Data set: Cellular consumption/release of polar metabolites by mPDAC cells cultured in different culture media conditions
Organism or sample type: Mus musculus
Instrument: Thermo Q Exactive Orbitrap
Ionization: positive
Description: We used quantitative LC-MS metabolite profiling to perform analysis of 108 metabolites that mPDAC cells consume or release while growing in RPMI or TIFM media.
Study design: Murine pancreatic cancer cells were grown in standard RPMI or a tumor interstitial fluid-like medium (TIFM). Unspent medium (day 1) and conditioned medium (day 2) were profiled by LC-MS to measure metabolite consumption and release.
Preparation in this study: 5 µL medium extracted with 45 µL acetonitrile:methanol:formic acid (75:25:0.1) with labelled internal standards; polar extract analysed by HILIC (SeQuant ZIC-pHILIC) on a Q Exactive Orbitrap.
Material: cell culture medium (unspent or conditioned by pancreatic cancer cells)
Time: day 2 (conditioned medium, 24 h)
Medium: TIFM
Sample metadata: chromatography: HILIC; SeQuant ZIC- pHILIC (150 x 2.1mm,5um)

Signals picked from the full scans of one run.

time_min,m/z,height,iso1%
10.88,286.153,5.4e5,-
10.88,188.446,3.6e5,-
10.88,313.200,2.3e5,-
10.88,155.740,1.5e5,-
10.88,541.363,1.4e5,-
10.88,74.228,1.3e5,-
10.88,329.141,1.2e5,-
10.90,424.000,6.1e5,-
10.90,411.564,1.7e5,-
10.90,85.207,1.6e5,-
10.90,74.219,1.4e5,-
10.92,424.012,3.5e5,-
10.92,176.483,1.5e5,-
10.94,209.178,2.0e5,-
10.94,166.979,1.7e5,-
10.94,384.588,1.5e5,-
10.94,167.036,1.3e5,-
10.94,206.237,1.3e5,-
10.94,84.881,1.3e5,-
10.94,74.241,1.1e5,-
10.94,232.651,1.0e5,-
10.94,74.221,9.1e4,-
10.96,212.087,3.3e5,-
10.96,176.067,2.0e5,-
10.96,159.449,1.7e5,-
10.98,261.122,4.2e5,-
10.98,128.954,2.4e5,-
10.98,283.123,2.3e5,-
10.98,332.135,1.0e5,-
10.98,433.242,1.0e5,-
10.98,86.097,8.8e4,-
11.00,159.508,3.5e5,-
11.00,88.810,9.3e4,-
11.00,92.071,8.1e4,-
11.00,78.099,7.0e4,-
11.02,310.152,5.7e5,-
11.02,335.041,1.3e5,-
11.02,188.460,1.1e5,-
11.02,343.090,8.4e4,-
11.02,72.400,6.6e4,-
